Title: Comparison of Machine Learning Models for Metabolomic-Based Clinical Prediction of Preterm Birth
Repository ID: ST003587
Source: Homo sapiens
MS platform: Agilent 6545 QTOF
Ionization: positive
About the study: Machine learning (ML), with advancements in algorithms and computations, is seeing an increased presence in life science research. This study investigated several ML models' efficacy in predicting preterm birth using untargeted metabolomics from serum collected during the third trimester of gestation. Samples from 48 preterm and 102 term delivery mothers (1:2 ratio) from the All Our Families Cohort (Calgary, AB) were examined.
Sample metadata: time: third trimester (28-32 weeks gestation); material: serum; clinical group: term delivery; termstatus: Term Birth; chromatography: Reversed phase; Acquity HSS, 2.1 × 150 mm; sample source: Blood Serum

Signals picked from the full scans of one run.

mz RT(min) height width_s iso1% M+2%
235.130 8.35 6.8e2 5 - -
254.120 8.36 4.3e3 4 15 -
311.145 8.37 2.0e3 4 19 -
291.156 8.37 6.9e2 6 - -
279.192 8.38 1.8e3 10 - -
637.410 8.38 1.8e3 15 - -
453.178 8.38 1.8e3 3 24 -
255.156 8.38 1.5e3 3 - -
470.168 8.38 1.1e3 3 - -
175.111 8.38 9.7e2 3 - -
232.589 8.38 6.3e2 3 - -
224.604 8.38 3.9e3 3 24 -
476.185 8.38 3.1e3 3 18 -
388.200 8.38 2.4e3 3 49 -
221.117 8.38 1.7e3 4 - -
476.294 8.38 1.6e3 10 - -
459.195 8.38 1.1e3 4 30 -
233.590 8.38 1.0e3 4 41 -
208.065 8.38 6.9e2 3 - -
345.202 8.38 6.7e2 4 - -
203.107 8.38 6.1e2 3 - -
234.588 8.38 6.0e2 3 - -
407.182 8.39 3.2e3 3 20 -
342.176 8.39 9.9e2 2 37 -
57.069 8.39 6.5e2 5 - -
161.096 8.39 6.4e2 4 - -
593.385 8.39 2.8e3 12 27 -
199.093 8.39 1.0e3 4 - -
333.166 8.39 9.9e2 4 - -
183.174 8.39 6.5e2 4 - -
450.320 8.40 2.3e3 3 22 -
472.302 8.40 2.1e3 3 28 -
262.143 8.40 1.9e3 4 - -
178.581 8.40 1.8e3 5 - -
414.296 8.40 9.5e2 3 - -
458.205 8.40 7.8e2 3 46 -
899.438 8.40 7.0e2 2 57 -
432.309 8.40 6.8e2 3 - -
339.153 8.40 2.0e3 4 20 -
374.162 8.40 1.3e3 4 - -
208.099 8.40 9.7e2 4 - -
526.263 8.40 7.5e2 3 - -
187.586 8.40 7.3e2 3 - -
367.171 8.41 2.8e3 4 18 -
275.161 8.41 2.3e3 12 19 -
315.134 8.41 1.5e3 3 42 -
347.182 8.41 1.1e3 4 - -
93.989 8.41 8.3e2 3 - -
467.166 8.41 3.4e3 3 29 -
294.609 8.41 1.7e3 4 39 -
242.070 8.41 9.8e2 3 - -
325.161 8.41 6.7e2 3 - -
269.172 8.42 2.3e3 4 10 -
307.048 8.42 2.0e3 4 - -
454.281 8.42 1.6e3 11 43 -
233.153 8.42 1.3e3 4 - -
274.096 8.42 9.4e2 4 - -
172.052 8.42 8.7e2 4 - -
476.796 8.42 8.3e2 11 - -
309.166 8.42 7.6e2 13 - -
553.200 8.42 7.3e2 4 - -
181.038 8.42 5.6e2 3 - -
549.359 8.43 4.0e3 11 - -
137.523 8.43 8.5e2 4 - -
114.502 8.43 7.2e2 4 - -
324.038 8.43 6.8e2 4 - -
209.117 8.44 1.8e3 4 - -
291.120 8.44 6.7e2 3 - -
251.127 8.44 3.5e3 4 13 -
379.208 8.44 1.8e3 3 - -
174.559 8.44 1.2e3 4 - -
550.362 8.44 9.1e2 11 - -
255.098 8.45 1.0e3 4 - -
313.101 8.45 5.9e2 4 - -
439.229 8.45 1.9e3 4 - -
506.336 8.45 1.1e3 11 - -
152.565 8.45 8.8e2 3 - -
437.192 8.46 1.6e3 3 30 -
411.197 8.48 5.8e2 9 - -
432.268 8.48 1.0e3 11 - -
281.172 8.48 9.5e2 15 - -
333.202 8.49 3.4e3 4 18 -
489.302 8.50 1.5e3 6 28 -
410.255 8.50 7.1e2 11 - -
219.174 8.51 8.6e2 5 - -
521.234 8.51 6.0e2 10 - -
445.198 8.51 1.8e3 10 - -
363.176 8.52 2.2e3 4 23 -
339.177 8.53 2.9e3 4 15 -
561.359 8.53 1.6e3 8 32 -
231.135 8.54 2.5e3 4 14 -
277.141 8.54 8.0e2 5 - -
121.088 8.55 9.7e2 4 - -
305.172 8.55 6.2e2 11 - -
659.407 8.55 5.9e2 12 - -
305.208 8.56 3.3e3 6 21 -
269.208 8.56 2.2e3 4 16 -
122.096 8.56 1.2e3 5 - -
462.310 8.57 1.3e3 11 - -
563.339 8.58 5.9e2 11 - -
321.166 8.59 1.1e3 4 - -
615.380 8.59 9.6e2 13 - -
147.031 8.59 8.5e2 134 - -
128.951 8.59 1.5e3 120 - -
186.185 8.59 1.3e3 4 - -
593.869 8.59 7.7e2 12 - -
249.145 8.60 8.3e2 4 - -
142.976 8.61 1.4e3 78 - -
491.299 8.61 7.5e2 18 50 -
61.007 8.61 1.0e3 51 - -
615.882 8.61 6.7e2 11 - -
347.181 8.61 6.6e2 5 - -
195.583 8.61 6.0e2 4 - -
308.125 8.61 5.5e2 3 - -
469.287 8.62 8.9e2 13 50 -
327.007 8.65 8.3e2 6 - -
348.989 8.65 3.3e3 4 11 92
289.177 8.65 1.3e3 4 - -
352.983 8.65 9.4e2 5 - -
252.123 8.65 8.6e2 3 - -
519.312 8.65 5.9e2 13 54 -
239.125 8.66 1.5e3 4 - -
329.004 8.66 7.8e2 6 - -
98.984 8.66 7.2e2 7 - -
212.200 8.66 3.1e3 4 15 -
235.166 8.66 1.3e3 10 - -
417.223 8.66 1.1e3 4 - -
261.145 8.66 7.6e2 5 - -
405.259 8.66 5.5e2 3 - -
373.255 8.67 1.5e3 5 20 -
447.273 8.67 1.4e3 13 - -
571.354 8.67 1.3e3 10 56 -
221.151 8.68 3.5e3 10 - -
339.213 8.68 8.9e2 4 - -
345.202 8.69 1.5e3 4 26 -
549.843 8.69 7.7e2 11 34 -
447.775 8.69 5.9e2 13 - -
184.591 8.69 2.1e3 4 20 -
327.156 8.69 6.7e2 5 - -
435.234 8.69 5.6e2 4 - -
257.174 8.70 1.8e3 4 - -
164.078 8.70 1.6e3 4 25 -
271.189 8.70 1.6e3 3 15 -
241.075 8.70 6.4e2 3 - -
373.152 8.70 7.2e2 4 - -
200.608 8.70 6.5e2 3 - -
267.124 8.70 6.4e2 3 - -
517.275 8.71 2.6e3 4 26 -
549.344 8.71 1.2e3 10 - -
527.830 8.71 7.5e2 10 - -
445.209 8.71 6.1e2 3 - -
220.620 8.71 5.9e2 3 - -
301.252 8.71 8.7e2 4 - -
333.202 8.71 8.1e2 6 - -
403.749 8.71 7.3e2 14 - -
200.106 8.72 2.7e3 4 - -
425.260 8.72 1.5e3 14 44 -
475.286 8.72 6.7e2 10 - -
665.437 8.73 6.3e2 9 - -
363.177 8.74 3.3e3 3 17 -
324.216 8.74 9.2e2 4 - -
355.148 8.74 8.9e2 3 - -
293.173 8.74 8.1e2 5 - -
390.157 8.74 6.4e2 4 - -
195.583 8.75 3.6e3 4 21 -
664.422 8.75 1.2e3 6 - -
527.328 8.75 1.2e3 11 22 -
739.479 8.76 9.5e2 12 - -
505.316 8.77 1.2e3 11 - -
381.736 8.77 6.8e2 11 - -
480.211 8.78 1.3e3 4 - -
403.247 8.78 1.7e3 14 - -
502.193 8.78 6.7e2 4 - -
359.220 8.78 6.1e2 15 - -
329.229 8.80 2.4e3 5 17 -
237.146 8.80 6.2e2 6 - -
351.215 8.80 1.4e3 4 25 -
386.252 8.80 1.3e3 4 - -
295.153 8.80 1.2e3 4 - -
351.110 8.80 6.6e2 4 - -
195.137 8.80 6.0e2 4 - -
398.240 8.81 1.3e3 4 - -
407.181 8.81 1.1e3 3 - -
313.164 8.81 1.1e3 4 - -
347.218 8.81 6.6e2 8 - -
369.226 8.81 6.5e2 4 - -
224.604 8.81 6.0e2 4 - -
381.234 8.82 1.7e3 13 - -
468.307 8.82 5.7e2 4 - -
163.586 8.83 1.6e3 4 - -
357.202 8.83 1.5e3 4 22 -
331.141 8.83 6.8e2 4 - -
269.172 8.83 5.9e2 4 - -
453.244 8.83 1.8e3 3 21 -
777.392 8.84 1.5e3 3 41 -
483.302 8.84 1.0e3 11 - -
431.261 8.84 9.5e2 6 - -
696.456 8.84 7.4e2 12 - -
172.169 8.85 3.6e3 4 11 -
412.320 8.85 3.1e3 5 27 -
